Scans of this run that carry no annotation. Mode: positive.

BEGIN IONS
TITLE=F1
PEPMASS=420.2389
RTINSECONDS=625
358.2840 64
339.3457 73
331.1322 50
283.0422 61
263.1702 56
252.1353 100
211.1510 70
195.0906 52
187.0015 65
169.9955 82
END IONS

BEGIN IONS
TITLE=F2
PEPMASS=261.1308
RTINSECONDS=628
261.1300 100
259.2248 20
259.1180 12
220.1298 15
184.1048 14
177.0850 14
END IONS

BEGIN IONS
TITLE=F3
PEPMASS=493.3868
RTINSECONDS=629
493.3888 43
382.2623 24
381.2614 100
356.3311 18
300.2727 5
270.1372 8
269.1414 17
262.1180 5
253.0446 4
224.1414 6
END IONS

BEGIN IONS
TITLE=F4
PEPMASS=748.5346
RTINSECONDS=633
748.5273 100
746.5445 20
692.4872 34
691.4827 36
688.5116 57
666.5272 42
604.5367 31
579.2749 20
565.3385 27
377.2156 23
END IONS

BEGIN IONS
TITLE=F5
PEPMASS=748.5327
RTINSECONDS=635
748.5266 100
691.4903 33
689.5017 39
688.5145 80
666.5330 32
605.5319 27
604.5436 56
576.3873 30
566.3403 29
565.3529 30
END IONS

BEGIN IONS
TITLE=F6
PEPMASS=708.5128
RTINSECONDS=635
706.5232 57
692.4838 64
691.4837 100
579.3522 36
566.3441 19
565.3476 50
453.2238 31
439.2016 32
327.0774 24
279.1703 14
END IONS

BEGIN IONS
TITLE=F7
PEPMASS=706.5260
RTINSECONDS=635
706.5256 75
692.4919 31
691.4870 100
579.3542 28
565.3507 47
453.2167 29
338.2436 18
327.0735 13
295.1745 19
279.1872 17
END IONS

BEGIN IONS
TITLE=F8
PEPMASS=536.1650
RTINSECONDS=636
415.0369 19
344.9776 28
326.9692 17
301.0633 14
300.0613 17
299.0619 100
282.2827 16
282.0551 11
281.0499 36
239.0950 15
END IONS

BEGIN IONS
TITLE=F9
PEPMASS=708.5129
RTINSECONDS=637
706.5255 32
693.4991 26
692.4824 31
691.4819 100
579.3581 24
566.3494 22
565.3484 45
453.2227 23
439.2013 27
327.0776 18
END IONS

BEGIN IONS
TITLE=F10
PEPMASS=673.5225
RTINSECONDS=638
671.5046 16
653.6229 16
498.3920 24
497.3852 21
337.2331 100
282.2783 16
265.1786 30
193.1220 36
178.0917 21
177.0867 84
END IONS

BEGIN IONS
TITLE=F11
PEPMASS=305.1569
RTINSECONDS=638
305.1560 100
232.8504 13
232.1443 15
229.1929 10
218.8790 9
214.1067 14
193.1215 15
174.9923 24
END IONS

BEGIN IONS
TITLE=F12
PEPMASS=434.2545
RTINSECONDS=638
434.2566 100
432.2576 11
431.2543 9
418.0677 8
417.2539 11
416.3028 8
242.1855 9
238.1483 10
182.0161 10
167.9975 8
END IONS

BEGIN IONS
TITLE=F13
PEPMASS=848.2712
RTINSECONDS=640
807.9961 17
429.0946 23
371.1020 18
359.0284 50
357.0640 34
356.0676 32
355.0704 100
341.0194 22
299.0626 32
281.0532 19
END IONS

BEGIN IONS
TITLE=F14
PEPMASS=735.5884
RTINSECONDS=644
735.5903 33
652.5478 23
651.5381 41
623.4551 29
539.4016 41
521.3978 44
486.2993 19
409.2875 17
392.2601 34
391.2561 100
END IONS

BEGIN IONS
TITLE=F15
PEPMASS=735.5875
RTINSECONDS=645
735.5787 19
651.5322 12
539.4235 23
522.3941 12
521.3917 37
427.2834 16
410.2702 18
409.2649 22
392.2612 17
391.2605 100
END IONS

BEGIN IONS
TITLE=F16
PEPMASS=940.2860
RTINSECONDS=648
503.1004 22
429.0868 29
371.1067 23
357.0700 51
355.0797 100
341.0238 16
299.0647 30
238.0807 25
237.0754 23
226.0685 17
END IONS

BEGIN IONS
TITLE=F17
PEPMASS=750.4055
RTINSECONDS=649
713.3819 6
712.3892 13
711.3801 49
710.3779 42
709.3802 100
692.4850 7
691.4897 8
END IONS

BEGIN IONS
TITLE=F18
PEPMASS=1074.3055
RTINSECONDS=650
431.0779 21
429.0896 67
372.1067 27
371.1010 53
360.0289 21
359.0283 57
357.0695 25
356.0728 48
355.0702 100
299.0606 37
END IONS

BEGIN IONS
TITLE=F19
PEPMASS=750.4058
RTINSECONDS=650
713.3782 3
712.3829 13
711.3780 45
710.3798 41
709.3810 100
692.4822 4
691.4864 5
END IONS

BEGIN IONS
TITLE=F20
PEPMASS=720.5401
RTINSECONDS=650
720.5390 100
705.4973 56
703.4954 12
609.4140 13
608.4183 58
579.3621 38
577.5162 34
549.4132 11
548.4020 13
453.2240 11
END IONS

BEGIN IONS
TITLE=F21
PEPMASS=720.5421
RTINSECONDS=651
720.5424 100
706.5073 20
705.5024 42
704.4895 15
609.4212 20
608.4132 74
579.3588 36
577.5220 14
548.3940 15
496.2914 27
END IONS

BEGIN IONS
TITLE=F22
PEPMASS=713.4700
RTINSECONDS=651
713.4693 100
711.5618 21
696.6531 31
693.4851 15
573.4808 39
377.3224 16
300.2923 18
296.2895 15
282.2832 17
264.2666 22
END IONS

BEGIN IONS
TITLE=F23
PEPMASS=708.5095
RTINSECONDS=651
706.5320 17
705.4929 16
692.4943 48
691.4893 100
580.3546 15
579.3554 61
566.3470 25
565.3422 47
453.2217 38
327.0758 28
END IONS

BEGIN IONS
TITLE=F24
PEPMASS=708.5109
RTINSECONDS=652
706.5252 11
705.5068 18
692.4884 37
691.4830 100
579.3610 30
566.3358 19
565.3414 42
453.2233 34
328.0838 16
327.0789 18
END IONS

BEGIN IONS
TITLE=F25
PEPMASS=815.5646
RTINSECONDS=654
605.5508 10
603.5384 17
602.5176 31
601.5200 100
599.4973 8
598.4849 8
358.2226 8
265.2531 10
237.1806 7
236.0304 13
END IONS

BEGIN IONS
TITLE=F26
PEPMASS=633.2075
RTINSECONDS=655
633.2036 41
467.2241 52
466.2212 100
410.1557 42
396.1424 55
355.1025 21
354.0945 23
299.2363 12
298.0376 16
187.1111 32
END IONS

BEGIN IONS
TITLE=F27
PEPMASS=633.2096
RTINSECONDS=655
633.2070 24
467.2285 39
466.2223 100
410.1620 61
396.1436 25
354.1001 48
341.0878 20
340.0798 53
243.1730 21
187.1129 22
END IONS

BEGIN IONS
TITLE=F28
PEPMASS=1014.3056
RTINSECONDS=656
445.1227 20
429.0908 50
372.1003 24
371.0986 34
359.0298 70
356.0668 27
355.0684 91
300.0625 19
237.0791 100
223.0654 30
END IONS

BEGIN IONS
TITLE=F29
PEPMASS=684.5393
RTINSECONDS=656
632.4667 16
608.3995 19
526.2463 13
489.9460 12
400.3160 15
269.2493 12
239.0559 100
223.0590 12
221.0487 43
193.0519 18
END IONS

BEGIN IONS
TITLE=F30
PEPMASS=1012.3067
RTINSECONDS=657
445.1204 20
432.0836 20
429.0868 52
371.1010 36
359.0258 37
356.0698 45
355.0716 100
299.0610 57
281.0511 20
237.0784 59
END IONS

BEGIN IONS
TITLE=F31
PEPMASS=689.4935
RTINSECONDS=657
689.4975 100
687.5234 8
579.3704 15
578.3959 10
577.3731 36
565.3377 15
454.2245 9
453.2286 10
297.1391 8
239.0601 9
END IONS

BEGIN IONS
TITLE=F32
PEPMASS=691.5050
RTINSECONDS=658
691.5102 100
689.4941 33
580.3899 6
579.3822 21
578.3695 5
577.3700 6
565.3483 6
467.2608 4
453.2166 10
241.0703 4
END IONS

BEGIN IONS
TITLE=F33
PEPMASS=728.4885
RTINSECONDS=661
728.4851 100
726.4639 17
725.5227 17
725.4601 14
589.5224 9
558.2483 8
475.2904 11
419.2419 8
364.1824 11
363.1794 9
END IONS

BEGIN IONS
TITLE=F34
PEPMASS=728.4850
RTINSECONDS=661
728.4825 100
726.4617 5
725.4546 6
708.5018 8
707.5064 7
581.3710 4
580.3576 5
436.0597 5
387.2470 4
363.1670 13
END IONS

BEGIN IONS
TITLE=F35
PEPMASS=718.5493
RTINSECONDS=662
715.4769 17
705.5052 90
579.3635 88
577.5233 17
453.2206 36
383.1593 17
365.1481 23
271.1086 100
215.0480 74
191.1431 39
END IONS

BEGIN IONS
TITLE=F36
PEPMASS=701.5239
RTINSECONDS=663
591.3859 16
579.3555 100
453.2215 42
365.1499 18
327.0835 35
309.0899 16
271.1113 48
265.1486 15
215.0500 50
191.1418 28
END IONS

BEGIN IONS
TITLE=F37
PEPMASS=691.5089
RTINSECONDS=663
691.5089 100
689.4944 91
581.3990 5
580.3857 12
579.3788 19
578.3671 11
577.3708 33
575.5090 6
467.2480 6
439.2061 5
END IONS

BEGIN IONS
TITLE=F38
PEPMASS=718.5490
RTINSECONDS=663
705.4968 100
579.3630 99
577.5153 18
453.2184 9
440.2110 9
383.1700 10
365.1489 9
314.1322 9
215.0461 31
191.1481 18
END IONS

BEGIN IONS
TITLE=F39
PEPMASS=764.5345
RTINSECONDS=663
706.4935 48
705.5020 100
599.4985 19
580.3589 17
579.3530 55
498.3462 12
453.2143 21
327.0743 15
309.2925 13
279.1374 12
END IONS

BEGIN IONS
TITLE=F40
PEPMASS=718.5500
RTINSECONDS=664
705.4961 97
704.4802 14
703.4858 24
579.3583 100
577.5535 13
577.5174 19
453.2213 15
271.1094 33
215.0445 36
191.1440 18
END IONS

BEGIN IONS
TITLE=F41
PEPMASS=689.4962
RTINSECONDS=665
689.4985 100
686.4363 9
587.5095 5
578.3739 16
577.3714 29
565.3340 12
465.2506 6
455.0438 5
241.0713 8
210.2041 7
END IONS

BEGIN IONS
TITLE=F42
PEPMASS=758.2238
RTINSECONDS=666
505.1043 26
503.1056 58
429.0905 32
415.0389 44
360.0311 24
359.0281 49
355.0664 50
299.0609 100
281.0497 24
184.0758 67
END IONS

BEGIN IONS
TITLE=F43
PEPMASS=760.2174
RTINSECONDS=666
429.0848 22
416.0412 25
359.0258 31
355.0782 26
300.0616 19
299.0627 47
281.0511 33
239.1057 22
185.0780 24
184.0741 100
END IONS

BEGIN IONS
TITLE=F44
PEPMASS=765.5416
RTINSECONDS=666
723.5060 17
706.4954 48
705.4965 100
603.5431 14
600.5045 15
580.3728 30
579.3604 55
480.3321 18
454.2184 14
327.0749 18
END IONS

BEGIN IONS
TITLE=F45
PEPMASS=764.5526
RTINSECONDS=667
707.5127 26
706.5003 55
705.5050 100
625.5250 26
599.5075 32
580.3671 65
579.3572 71
505.3364 21
480.3186 21
184.0712 23
END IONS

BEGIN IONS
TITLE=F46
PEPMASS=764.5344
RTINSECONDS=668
706.4960 15
705.4998 100
639.5033 18
621.4774 12
580.3645 15
579.3670 34
453.2209 18
424.2733 12
356.0640 16
301.0692 13
END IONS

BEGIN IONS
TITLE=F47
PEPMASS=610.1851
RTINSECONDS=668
418.9943 28
400.9857 19
357.0667 18
356.0723 27
355.0703 100
344.9755 17
299.0619 28
285.0091 54
267.0013 19
239.0946 42
END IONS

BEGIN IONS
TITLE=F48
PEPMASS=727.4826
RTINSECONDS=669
727.4844 100
707.5522 1
707.5005 4
706.5028 7
580.3677 5
579.3583 2
455.2185 2
453.2195 2
449.0274 1
389.1685 1
END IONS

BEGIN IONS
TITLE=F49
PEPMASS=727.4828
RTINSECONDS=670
727.4829 100
725.4601 3
708.5118 2
707.5035 4
706.5006 10
581.3645 2
580.3653 8
454.2189 1
453.2203 1
239.1439 1
END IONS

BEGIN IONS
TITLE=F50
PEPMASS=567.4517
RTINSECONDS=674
564.5424 16
315.3366 10
310.3209 16
287.1353 8
282.2934 18
254.2413 7
232.0811 13
231.0779 100
175.0728 9
175.0159 74
END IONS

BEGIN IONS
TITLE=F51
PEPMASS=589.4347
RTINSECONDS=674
589.4379 100
587.5457 34
586.6171 15
475.1212 16
450.2870 32
449.2705 98
309.1198 21
307.3264 22
257.2174 14
167.9984 25
END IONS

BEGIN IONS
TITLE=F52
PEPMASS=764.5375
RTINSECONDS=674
727.5009 29
719.4551 21
706.4980 40
705.5013 100
680.4735 14
622.4832 26
580.3654 37
579.3568 43
563.3702 17
453.2200 26
END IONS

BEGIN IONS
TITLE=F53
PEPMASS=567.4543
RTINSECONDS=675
565.4364 8
430.4097 9
361.2468 7
318.1915 8
282.2816 24
263.2497 9
241.1984 8
232.0798 17
231.0821 76
175.0160 100
END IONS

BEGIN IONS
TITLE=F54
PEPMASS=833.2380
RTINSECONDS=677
705.4916 21
416.0311 39
359.0291 44
357.0665 43
356.0717 55
355.0696 100
299.0678 29
285.0073 41
239.0944 49
236.0337 25
END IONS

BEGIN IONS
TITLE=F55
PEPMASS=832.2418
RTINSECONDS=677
830.6268 42
829.6028 30
415.0374 51
359.0257 30
356.0628 25
355.0682 100
299.0607 61
285.0083 26
281.0543 27
239.0978 29
END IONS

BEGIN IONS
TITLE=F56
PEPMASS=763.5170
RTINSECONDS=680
706.5073 31
705.5020 58
679.4497 31
664.3176 100
609.2598 22
580.3688 39
579.3573 53
551.3334 21
495.2614 28
184.0734 22
END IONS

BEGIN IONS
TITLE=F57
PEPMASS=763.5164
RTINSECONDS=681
738.5003 18
719.3698 18
706.5052 19
705.5009 78
665.3192 42
664.3214 100
607.3907 20
579.3583 58
495.2646 24
184.0749 23
END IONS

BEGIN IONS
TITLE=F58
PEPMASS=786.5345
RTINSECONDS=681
727.4872 11
665.4488 18
663.4589 21
608.3924 28
607.3922 100
575.5148 21
552.3286 30
551.3347 62
495.2642 34
184.0739 100
END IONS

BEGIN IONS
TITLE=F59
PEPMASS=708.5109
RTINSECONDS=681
706.4977 45
705.5039 91
663.4442 43
608.3920 43
607.3905 87
580.3560 56
579.3569 100
551.3295 100
495.2685 77
453.2235 60
END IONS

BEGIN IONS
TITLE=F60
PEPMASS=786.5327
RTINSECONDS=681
664.4525 26
663.4564 31
609.3996 14
608.3979 21
607.3903 84
575.5057 22
552.3323 37
551.3267 100
495.2654 53
184.0739 56
END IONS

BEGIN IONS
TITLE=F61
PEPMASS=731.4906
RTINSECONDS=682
729.4877 38
728.4842 100
727.4788 46
720.3806 12
688.4456 11
687.4373 48
686.4391 33
647.4296 13
607.3857 14
551.3232 14
END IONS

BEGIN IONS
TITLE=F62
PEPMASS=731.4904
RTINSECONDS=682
729.4828 33
728.4833 100
727.4836 30
688.4370 6
687.4465 26
686.4385 20
647.4186 8
607.3892 6
552.3241 4
551.3221 8
END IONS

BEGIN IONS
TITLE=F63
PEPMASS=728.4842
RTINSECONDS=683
728.4860 54
688.4599 4
687.4366 13
686.4377 60
685.4345 100
END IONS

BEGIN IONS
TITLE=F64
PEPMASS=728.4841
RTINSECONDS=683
728.4867 100
687.4427 9
686.4385 50
685.4370 92
551.3374 5
END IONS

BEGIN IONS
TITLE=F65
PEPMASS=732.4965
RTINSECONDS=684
730.4753 11
729.4922 100
728.4854 72
687.4432 7
663.4507 7
650.4293 7
628.9844 6
607.3922 22
551.3340 13
495.2780 10
END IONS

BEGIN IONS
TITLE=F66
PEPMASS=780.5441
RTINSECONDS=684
721.4704 29
664.4526 19
663.4504 25
608.3942 27
607.3806 67
597.4856 35
552.3239 24
551.3310 25
307.2708 20
184.0738 100
END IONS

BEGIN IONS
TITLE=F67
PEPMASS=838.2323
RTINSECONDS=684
417.0375 28
358.0687 48
357.0680 100
356.0690 36
355.0716 70
302.0598 35
301.0614 27
299.0602 49
241.0936 29
239.0941 43
END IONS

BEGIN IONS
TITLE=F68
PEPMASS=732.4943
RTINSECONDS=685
730.4930 13
729.4894 100
728.4864 91
663.4605 7
479.3249 6
399.3395 7
351.2050 6
332.1582 9
307.2611 6
209.0400 8
END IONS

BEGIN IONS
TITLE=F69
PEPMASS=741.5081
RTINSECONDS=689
741.4998 100
739.4831 9
685.4376 12
597.4843 15
460.3700 9
328.0886 10
308.2586 9
288.2395 10
257.2217 10
193.1945 10
END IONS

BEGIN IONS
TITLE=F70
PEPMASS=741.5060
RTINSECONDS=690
741.5081 100
739.5992 9
685.4337 10
604.5380 12
599.5145 17
463.2901 10
359.0418 10
338.2710 9
309.2838 9
200.1122 14
END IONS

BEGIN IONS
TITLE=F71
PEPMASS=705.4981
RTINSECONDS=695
705.4951 63
703.5782 4
581.3648 17
580.3613 22
579.5874 7
579.3578 100
454.2213 11
453.2155 47
377.1767 5
327.0767 22
END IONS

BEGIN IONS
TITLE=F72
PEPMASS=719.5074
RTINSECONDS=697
717.4354 3
706.4991 16
705.5003 100
593.3738 4
580.3649 13
579.3599 58
467.2313 5
454.2172 4
453.2168 15
327.0833 7
END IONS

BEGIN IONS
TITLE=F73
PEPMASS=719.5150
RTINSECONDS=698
717.4335 6
706.5072 28
705.6624 4
705.5020 100
593.3759 7
580.3651 11
579.3609 58
454.2216 8
453.2225 21
377.1833 4
END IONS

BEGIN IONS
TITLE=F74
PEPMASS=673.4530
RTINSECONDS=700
671.4227 27
643.5360 19
616.6492 16
616.5028 30
615.4981 100
363.3180 21
337.1188 19
263.0386 17
217.1335 24
174.0986 24
END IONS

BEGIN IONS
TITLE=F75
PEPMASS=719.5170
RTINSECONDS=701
719.5101 13
706.5671 8
706.5085 33
705.4937 100
594.3770 12
593.3713 7
580.3661 15
579.3604 65
453.2246 26
313.1858 12
END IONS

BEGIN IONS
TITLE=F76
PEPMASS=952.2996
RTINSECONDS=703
695.5217 7
682.1743 6
375.2546 8
313.0924 7
312.0964 8
241.1959 6
239.0782 21
238.0793 26
237.0779 100
207.0657 10
END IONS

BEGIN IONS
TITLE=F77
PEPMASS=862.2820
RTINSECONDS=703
859.6039 12
858.0689 19
619.4625 10
597.2825 10
313.0966 12
311.0943 11
238.0833 11
237.0786 100
236.0318 10
223.0601 17
END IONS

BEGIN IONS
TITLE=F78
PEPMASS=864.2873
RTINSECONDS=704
861.5900 20
509.4054 15
300.0680 18
255.0931 21
239.0767 46
238.0797 49
237.1253 21
237.0810 100
225.0557 16
207.0439 22
END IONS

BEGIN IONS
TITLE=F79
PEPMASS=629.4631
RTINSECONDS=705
629.4593 100
626.9012 18
489.3062 46
447.2970 15
357.0713 14
355.0701 22
349.1562 19
331.2118 23
268.9923 17
182.1798 18
END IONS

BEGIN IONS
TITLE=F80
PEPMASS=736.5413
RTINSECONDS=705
720.5139 48
719.5089 100
599.5118 12
595.3841 17
594.3765 31
593.3688 36
580.3463 14
579.3600 19
453.2136 18
271.1132 15
END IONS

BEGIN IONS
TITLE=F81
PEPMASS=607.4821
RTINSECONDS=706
605.5125 15
605.4533 30
588.3652 11
354.0911 10
289.1281 11
271.1050 100
266.9991 14
240.1015 12
216.0468 26
215.0462 83
END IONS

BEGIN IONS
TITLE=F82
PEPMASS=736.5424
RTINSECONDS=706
722.0992 10
721.5300 13
720.5147 71
719.5144 100
705.0342 9
593.3763 48
577.3727 10
467.2654 10
382.2758 9
177.1715 11
END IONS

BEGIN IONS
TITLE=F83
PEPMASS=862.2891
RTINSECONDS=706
860.6116 9
445.1075 7
312.0967 12
311.2919 7
307.1996 7
295.1138 8
281.0481 7
241.0392 8
238.0816 28
237.0786 100
END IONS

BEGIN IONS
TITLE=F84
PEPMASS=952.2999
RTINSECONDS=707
312.1085 6
311.1041 15
299.0692 4
240.0718 4
239.0758 9
238.0793 25
237.0808 100
225.0409 5
223.0647 7
215.1594 4
END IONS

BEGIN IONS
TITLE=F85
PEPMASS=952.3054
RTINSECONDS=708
505.1074 3
359.0282 6
355.0673 11
313.0958 4
311.0974 14
239.0769 15
238.1105 3
238.0797 46
237.0795 100
207.0736 3
END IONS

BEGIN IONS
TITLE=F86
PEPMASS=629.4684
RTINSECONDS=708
629.4710 100
627.4597 25
567.4146 11
516.3580 12
490.3021 11
489.3104 37
433.2451 14
303.0246 12
297.0866 12
285.0056 14
END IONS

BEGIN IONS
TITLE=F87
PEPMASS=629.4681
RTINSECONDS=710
629.4629 100
489.3117 21
447.2833 12
299.0550 13
286.0114 15
285.0063 17
269.2487 27
265.1969 15
255.1547 17
226.0443 14
END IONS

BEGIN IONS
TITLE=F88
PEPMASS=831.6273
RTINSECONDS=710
831.6273 100
771.5785 10
401.9675 9
359.0211 9
355.0742 13
299.0530 15
281.0522 11
240.0973 17
239.0926 9
215.1571 10
END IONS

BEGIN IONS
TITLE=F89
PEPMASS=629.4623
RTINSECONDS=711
629.4606 100
627.9459 28
489.3093 30
488.3315 23
429.0892 19
293.0933 24
227.0139 23
223.0677 17
211.0198 16
193.1210 15
END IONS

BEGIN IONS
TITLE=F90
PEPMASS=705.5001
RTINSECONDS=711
705.5023 22
703.5083 50
703.0100 100
702.4920 21
580.3644 14
505.3155 19
496.8177 14
390.2474 15
351.1502 16
191.1034 14
END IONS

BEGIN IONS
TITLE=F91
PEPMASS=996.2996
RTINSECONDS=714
430.0811 17
429.0869 35
371.1026 76
361.0240 16
359.0260 47
356.0655 50
355.0664 100
299.0587 25
285.0139 16
281.0500 16
END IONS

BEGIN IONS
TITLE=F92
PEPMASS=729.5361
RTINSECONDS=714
729.5464 97
727.4771 100
726.4421 13
643.2488 12
514.2562 13
479.3296 12
412.3376 20
403.2198 21
400.1322 13
271.1101 12
END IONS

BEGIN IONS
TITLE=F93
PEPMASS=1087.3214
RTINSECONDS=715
431.0984 32
430.0900 27
429.0918 64
371.1024 70
359.0333 59
357.0739 34
356.0697 30
355.0684 100
299.0604 50
285.0153 30
END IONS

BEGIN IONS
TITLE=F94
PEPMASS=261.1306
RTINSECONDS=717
261.1304 100
259.1395 7
259.1084 6
234.1305 15
220.8657 9
END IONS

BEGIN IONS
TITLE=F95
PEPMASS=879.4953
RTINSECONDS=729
879.4929 100
807.5637 5
623.2492 6
601.5133 11
599.4997 8
461.2066 5
305.0043 8
286.9893 53
283.0191 35
226.9551 7
END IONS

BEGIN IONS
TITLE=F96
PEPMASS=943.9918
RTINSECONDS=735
944.0003 100
926.7626 12
872.8092 15
773.5842 12
752.8015 12
729.1005 11
631.7103 11
370.2025 13
307.1165 13
234.1345 19
END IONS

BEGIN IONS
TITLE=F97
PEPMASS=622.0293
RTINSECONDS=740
622.0284 100
558.0118 21
539.9993 22
533.0763 27
455.9921 14
451.0269 21
397.7573 14
393.9944 16
311.9513 15
222.8621 14
END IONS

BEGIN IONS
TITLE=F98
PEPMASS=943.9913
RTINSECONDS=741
943.9927 100
925.4329 10
821.6936 7
733.1448 7
584.6436 11
362.8922 7
334.9898 9
284.9171 7
282.8875 8
230.8863 7
END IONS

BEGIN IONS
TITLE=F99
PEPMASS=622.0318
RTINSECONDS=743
622.0268 100
612.1907 13
569.2670 15
542.6300 15
540.1419 11
540.0076 18
498.6665 13
488.3307 12
471.0110 12
244.9132 11
END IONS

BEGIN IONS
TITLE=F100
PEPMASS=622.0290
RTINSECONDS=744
622.0258 100
596.5875 13
542.6364 14
540.0165 25
477.1712 14
439.2462 12
433.7597 16
421.2294 14
266.8038 12
165.9455 15
END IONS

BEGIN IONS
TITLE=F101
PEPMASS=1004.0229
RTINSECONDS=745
990.0176 15
943.9867 100
911.9421 15
849.9044 26
807.8864 20
524.8652 14
358.9076 15
358.7956 15
292.9570 17
278.9105 20
END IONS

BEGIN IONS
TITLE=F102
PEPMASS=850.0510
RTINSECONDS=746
818.3691 13
807.9964 100
772.0968 17
715.9985 22
710.2681 16
709.5567 13
628.2892 25
440.9756 18
232.8905 15
210.9718 14
END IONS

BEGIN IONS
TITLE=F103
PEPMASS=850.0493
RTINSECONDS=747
807.9976 100
777.4878 11
759.2257 11
704.3619 8
687.8716 9
631.7732 8
610.7610 8
497.7335 9
291.9276 9
196.9331 8
END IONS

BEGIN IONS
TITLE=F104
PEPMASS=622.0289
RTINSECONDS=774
622.0304 100
558.0472 13
468.3738 12
427.8701 9
416.9563 9
416.8213 10
403.8295 9
330.9160 14
293.8669 9
267.0650 14
END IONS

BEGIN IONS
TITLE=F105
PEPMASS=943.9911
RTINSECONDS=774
944.0017 100
773.7504 7
772.8130 7
752.7164 10
712.2507 7
679.7723 9
655.9370 8
629.7515 7
608.9418 7
591.8217 9
END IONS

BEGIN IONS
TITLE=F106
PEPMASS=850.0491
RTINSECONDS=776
808.9936 12
808.0018 100
738.8660 10
720.0242 12
691.1081 10
590.4060 14
458.9246 19
446.9071 14
382.9037 9
370.8738 15
END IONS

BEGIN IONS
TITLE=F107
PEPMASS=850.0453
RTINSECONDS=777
809.0161 29
808.0085 100
662.7629 19
641.0879 15
638.9362 11
638.8387 14
572.5256 14
530.9527 12
400.8105 12
383.7952 9
END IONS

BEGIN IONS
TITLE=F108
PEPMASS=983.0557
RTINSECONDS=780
923.0122 17
922.1675 11
922.0165 100
872.8021 16
740.7663 13
714.8017 12
690.8979 12
429.0851 12
313.2051 12
267.1229 23
END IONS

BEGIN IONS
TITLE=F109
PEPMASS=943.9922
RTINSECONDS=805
943.9974 100
746.8719 8
724.9274 8
716.8237 8
712.7258 6
686.6398 6
617.3423 7
545.3616 10
481.1024 11
408.3995 7
END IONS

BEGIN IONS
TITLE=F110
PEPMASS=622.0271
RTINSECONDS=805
622.0311 100
558.0261 7
539.9988 19
518.2617 10
478.9944 10
477.9832 13
413.2702 8
391.1547 9
376.9669 6
288.7281 8
END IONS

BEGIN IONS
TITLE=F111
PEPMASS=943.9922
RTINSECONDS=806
943.9944 100
784.4343 7
743.7645 12
743.5927 7
723.9041 8
720.8600 6
680.6549 7
658.8412 6
658.6846 7
626.6786 7
END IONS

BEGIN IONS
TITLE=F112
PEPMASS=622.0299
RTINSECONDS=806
622.0329 100
602.0414 8
535.2708 8
485.8375 9
477.9836 12
433.9804 8
411.7540 12
405.9646 8
362.9435 10
245.9366 9
END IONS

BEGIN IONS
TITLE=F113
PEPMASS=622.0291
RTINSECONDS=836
622.0287 100
600.8241 15
592.5304 15
540.0065 34
460.4522 16
415.9745 15
400.4465 19
338.9246 16
291.9496 16
285.9541 13
END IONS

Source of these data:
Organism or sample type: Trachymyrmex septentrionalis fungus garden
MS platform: maXis
Study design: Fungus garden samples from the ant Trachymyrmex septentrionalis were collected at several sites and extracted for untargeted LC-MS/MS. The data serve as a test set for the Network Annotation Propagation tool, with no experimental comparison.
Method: C18 reversed phase, ESI, maXis Q-TOF
Extract: dichloromethane/methanol
Material: fungus garden
Data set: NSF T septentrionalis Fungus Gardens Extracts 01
